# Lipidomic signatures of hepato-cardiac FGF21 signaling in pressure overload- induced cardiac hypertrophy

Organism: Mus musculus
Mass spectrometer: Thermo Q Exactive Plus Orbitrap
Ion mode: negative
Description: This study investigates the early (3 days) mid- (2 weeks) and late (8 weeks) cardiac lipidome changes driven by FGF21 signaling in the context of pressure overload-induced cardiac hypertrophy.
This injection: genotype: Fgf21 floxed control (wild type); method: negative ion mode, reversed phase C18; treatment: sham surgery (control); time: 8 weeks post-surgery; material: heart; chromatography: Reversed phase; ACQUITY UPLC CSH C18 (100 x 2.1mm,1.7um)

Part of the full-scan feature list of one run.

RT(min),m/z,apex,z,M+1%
18.97,245.0043,8.5e4,-,-
18.97,449.0070,7.0e4,-,-
18.97,391.0025,6.7e4,-,-
18.97,539.0350,6.4e4,-,-
18.97,605.0267,6.3e4,-,-
18.97,153.0657,6.2e4,-,-
18.98,187.9409,4.1e5,-,-
18.98,267.0101,2.3e5,-,-
18.98,381.0200,1.7e5,-,-
18.98,299.0164,1.7e5,-,-
18.98,285.0007,1.7e5,-,-
18.98,317.0071,1.6e5,-,-
18.98,349.0136,1.6e5,-,-
18.98,188.9808,1.5e5,-,-
18.98,235.0033,1.5e5,-,-
18.98,286.1413,1.4e5,-,-
18.98,363.0296,1.3e5,-,-
18.98,413.0262,1.3e5,-,-
18.98,272.1257,1.3e5,-,-
18.98,252.9942,1.2e5,-,-
18.98,176.9972,1.2e5,-,-
18.98,233.0040,1.2e5,-,-
18.98,331.0232,1.1e5,-,-
18.98,399.0106,1.1e5,-,-
18.98,431.0165,1.1e5,-,-
18.98,273.0170,1.1e5,-,-
18.98,188.9972,1.0e5,-,-
18.98,367.0043,9.8e4,-,-
18.98,445.0321,9.4e4,-,-
18.98,281.0257,8.9e4,-,-
18.98,513.0193,8.8e4,-,-
18.98,257.0053,8.6e4,-,-
18.98,154.9914,8.5e4,-,-
18.98,262.9952,8.4e4,-,-
18.98,209.0035,8.2e4,-,-
18.98,223.0194,8.1e4,-,-
18.98,395.0355,8.0e4,-,-
18.98,527.0350,8.0e4,-,-
18.98,365.0249,7.9e4,-,-
18.98,183.1130,7.6e4,-,-
18.98,231.0048,7.4e4,-,-
18.98,477.0381,7.4e4,-,-
18.98,300.1570,6.8e4,-,-
18.98,182.9865,6.8e4,-,-
18.98,459.0480,6.7e4,-,-
18.98,313.0324,6.4e4,-,-
18.98,451.0028,6.2e4,-,-
18.98,345.0385,6.2e4,-,-
18.99,170.8322,3.8e5,-,-
18.99,184.0970,2.7e5,-,-
18.99,190.0865,2.1e5,-,-
18.99,258.1098,1.8e5,-,-
18.99,247.1088,1.5e5,-,-
18.99,220.9874,1.4e5,-,-
18.99,206.1292,1.4e5,-,-
18.99,259.0011,1.4e5,-,-
18.99,249.0192,1.3e5,-,-
18.99,241.0103,1.3e5,-,-
18.99,265.1198,1.3e5,-,-
18.99,212.9974,1.3e5,-,-
18.99,200.1033,1.2e5,-,-
18.99,495.0289,1.2e5,-,-
18.99,229.1191,1.2e5,-,-
18.99,225.0877,1.2e5,-,-
18.99,201.0873,1.2e5,-,-
18.99,334.9981,1.1e5,-,-
18.99,236.9954,1.0e5,-,-
18.99,333.0186,1.0e5,-,-
18.99,475.0225,9.9e4,-,-
18.99,404.1056,9.5e4,-,-
18.99,194.9879,9.4e4,-,-
18.99,545.0261,9.3e4,-,-
18.99,289.0119,9.2e4,-,-
18.99,215.1032,9.2e4,-,-
18.99,172.0605,9.0e4,-,-
18.99,180.9908,8.5e4,-,-
18.99,230.9883,8.5e4,-,-
18.99,227.1034,8.3e4,-,-
18.99,399.0268,8.3e4,-,-
18.99,195.0067,8.3e4,-,-
18.99,239.0145,8.1e4,-,-
18.99,207.0044,7.8e4,-,-
18.99,230.1031,7.8e4,-,-
18.99,173.0445,7.8e4,-,-
18.99,152.9957,7.6e4,-,-
18.99,171.0065,7.6e4,-,-
18.99,228.1350,7.5e4,-,-
18.99,210.1241,7.1e4,-,-
18.99,251.1038,7.1e4,-,-
18.99,507.0287,7.1e4,-,-
18.99,473.0270,7.1e4,-,-
18.99,165.0658,7.0e4,-,-
18.99,271.0213,6.9e4,-,-
18.99,301.0120,6.7e4,-,-
18.99,411.0105,6.4e4,-,-
18.99,152.0341,6.3e4,-,-
18.99,455.0145,6.2e4,-,-
18.99,164.9958,6.1e4,-,-
18.99,243.1350,6.1e4,-,-
19.00,174.0761,2.2e5,-,-
